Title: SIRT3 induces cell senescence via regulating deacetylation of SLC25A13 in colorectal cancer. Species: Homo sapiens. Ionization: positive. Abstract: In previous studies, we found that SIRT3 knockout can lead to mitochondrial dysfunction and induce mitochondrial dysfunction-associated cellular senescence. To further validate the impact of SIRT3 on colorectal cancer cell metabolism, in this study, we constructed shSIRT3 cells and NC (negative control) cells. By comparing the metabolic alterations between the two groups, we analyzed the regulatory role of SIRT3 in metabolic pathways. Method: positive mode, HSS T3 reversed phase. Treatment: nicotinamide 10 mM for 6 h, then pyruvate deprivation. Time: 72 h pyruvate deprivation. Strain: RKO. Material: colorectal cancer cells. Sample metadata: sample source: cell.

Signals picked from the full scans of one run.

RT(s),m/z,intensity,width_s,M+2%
497,307.095,5.4e5,5,-
497,228.122,5.0e5,4,-
497,460.216,4.9e5,4,-
497,123.117,4.5e5,23,-
497,229.166,3.9e5,7,-
497,305.183,3.7e5,5,-
498,86.060,3.9e6,6,-
498,208.045,3.4e6,4,-
498,335.104,2.4e6,4,-
498,699.403,2.1e6,5,-
498,146.081,2.1e6,5,-
498,317.195,1.3e6,6,-
498,114.055,1.1e6,6,-
498,197.128,1.1e6,5,-
498,433.246,8.4e5,5,-
498,229.063,8.3e5,4,-
498,150.127,7.7e5,7,-
498,338.133,7.6e5,5,-
498,183.130,7.4e5,4,-
498,288.190,6.2e5,4,-
498,290.590,5.4e5,23,-
498,322.175,3.8e5,6,-
498,320.159,2.1e6,4,-
498,169.977,1.5e6,81,-
498,276.107,1.5e6,4,-
498,265.153,1.3e6,6,-
498,199.987,1.2e6,72,-
498,349.182,1.2e6,4,-
498,171.992,1.2e6,65,-
498,372.218,6.8e5,9,-
498,480.306,6.6e5,22,-
498,229.117,6.1e5,7,-
499,245.185,5.9e6,7,-
499,275.047,3.3e6,5,-
499,344.226,3.2e6,4,-
499,320.123,2.7e6,5,-
499,155.154,2.5e6,4,-
499,246.205,1.8e6,5,-
499,498.802,1.4e6,4,-
499,296.092,1.3e6,5,-
499,295.128,1.2e6,5,-
499,346.196,1.2e6,6,-
499,327.200,1.1e6,4,-
500,332.870,5.3e6,5,-
500,272.184,4.8e6,5,-
500,206.055,3.4e6,5,-
500,389.123,1.8e6,4,-
500,385.243,6.7e5,5,-
500,464.168,5.9e5,6,-
500,378.165,5.3e5,6,-
500,408.177,5.3e5,6,-
500,359.170,4.3e5,4,-
500,459.127,4.3e5,4,-
500,158.153,3.4e5,6,-
501,287.068,2.0e6,5,-
501,233.058,6.3e5,5,-
501,142.086,6.3e5,16,-
501,338.685,5.5e5,4,-
501,360.190,4.7e5,6,-
501,379.208,4.0e5,4,-
501,366.162,3.5e5,5,-
502,388.252,1.6e6,5,-
502,360.237,4.8e5,4,-
502,97.991,4.5e5,114,-
502,143.106,4.0e5,22,-
503,169.075,1.8e6,5,-
503,279.136,1.3e6,4,-
503,149.074,1.0e6,4,-
503,178.053,8.8e5,4,-
503,229.063,6.7e5,5,-
503,374.227,4.7e5,6,-
503,194.047,3.7e5,4,-
504,144.080,5.1e6,5,-
504,141.031,1.3e6,4,-
504,399.126,1.2e6,5,-
504,249.156,1.0e6,5,-
504,248.221,8.2e5,4,-
504,156.101,5.0e5,8,-
504,117.102,4.6e5,5,-
504,337.160,3.8e5,4,-
505,300.216,2.1e6,4,-
505,457.110,2.0e6,6,-
505,149.026,1.4e6,4,-
505,372.175,1.1e6,5,-
505,90.526,9.2e5,102,-
505,406.162,9.2e5,4,-
505,203.138,8.7e5,4,-
505,427.263,5.2e5,14,-
505,202.085,4.3e5,4,-
505,302.206,3.7e5,7,-
506,357.213,4.4e6,5,-
506,460.252,1.6e6,5,-
506,432.278,1.0e6,4,-
506,219.112,9.1e5,4,-
506,713.418,7.6e5,4,-
506,309.855,6.8e5,6,-
507,160.096,1.6e6,5,-
507,769.056,7.7e5,9,-
507,231.112,5.2e5,6,-
507,449.204,5.1e5,4,-
507,365.727,4.6e5,5,-
508,183.091,6.7e5,5,-
508,705.303,6.4e5,10,-
508,952.517,5.4e5,5,-
508,769.420,5.3e5,10,-
508,354.143,5.2e5,4,-
508,659.976,5.1e5,10,-
508,650.895,4.7e5,9,-
508,846.063,4.1e5,9,-
508,168.065,4.0e5,119,-
508,952.850,3.9e5,15,-
508,660.053,3.6e5,15,-
508,335.089,3.6e5,7,-
509,150.058,3.7e6,4,-
509,320.699,1.9e6,13,-
509,214.050,1.7e6,4,-
509,174.058,1.6e6,4,-
509,208.063,1.6e6,6,-
509,104.053,1.5e6,4,-
509,133.031,1.5e6,4,-
509,714.639,1.4e6,10,-
509,714.723,1.3e6,8,-
509,779.606,1.3e6,8,-
509,779.515,1.3e6,9,-
509,479.179,1.2e6,5,-
509,714.556,1.1e6,6,-
509,659.744,1.0e6,9,-
509,98.060,1.0e6,24,-
509,857.466,1.0e6,7,-
509,779.697,9.8e5,9,-
509,659.899,9.5e5,8,-
509,779.333,9.1e5,10,-
509,714.472,8.9e5,7,-
509,230.045,8.6e5,6,-
509,714.973,8.5e5,13,-
509,476.305,7.2e5,5,-
509,769.239,7.0e5,8,-
509,659.667,6.8e5,8,-
509,705.052,6.6e5,10,-
509,857.566,5.8e5,14,-
509,769.329,5.4e5,12,-
509,845.961,5.3e5,4,-
509,846.162,5.0e5,6,-
509,952.629,4.7e5,15,-
509,952.407,3.7e5,8,-
509,258.169,3.7e5,4,-
509,768.874,3.4e5,9,-
510,235.179,4.1e6,4,-
510,279.169,2.6e6,5,-
510,420.725,2.5e6,5,-
510,330.226,1.5e6,5,-
510,241.108,1.5e6,5,-
510,320.949,1.5e6,14,-
510,199.057,1.2e6,4,-
510,659.822,1.1e6,6,-
510,705.219,8.8e5,9,-
510,857.265,7.8e5,6,-
510,705.136,7.5e5,13,-
510,650.972,7.0e5,7,-
510,779.879,7.0e5,9,-
510,651.050,6.7e5,10,-
510,358.221,6.4e5,3,-
510,779.789,6.4e5,14,-
510,141.090,6.2e5,7,-
510,715.057,6.2e5,5,-
510,659.591,5.8e5,13,-
510,857.666,5.5e5,7,-
510,651.126,4.9e5,13,-
510,115.075,4.8e5,66,-
510,190.053,4.7e5,5,-
510,110.522,4.6e5,13,-
510,714.389,4.6e5,6,-
510,744.767,4.5e5,7,-
510,768.965,4.2e5,7,-
510,845.861,4.1e5,6,-
510,857.766,4.0e5,12,-
510,160.042,3.9e5,8,-
510,167.081,3.9e5,6,-
510,952.962,3.8e5,5,-
510,440.146,3.7e5,11,-
510,779.241,3.4e5,9,-
511,140.106,1.5e6,5,-
511,190.089,1.2e6,6,-
511,779.424,9.1e5,13,-
511,857.366,7.8e5,9,-
511,769.148,6.5e5,17,-
511,154.122,4.5e5,5,-
511,195.087,3.9e5,4,-
511,481.210,3.8e5,4,-
511,158.117,3.4e5,7,-
512,375.128,8.8e5,6,-
512,113.060,8.2e5,7,-
512,129.102,6.1e5,5,-
512,134.993,6.0e5,4,-
512,418.162,4.7e5,4,-
512,380.884,4.3e5,7,-
512,222.079,4.3e5,4,-
513,204.124,5.4e6,5,-
513,360.211,6.5e5,10,-
513,474.231,6.1e5,6,-
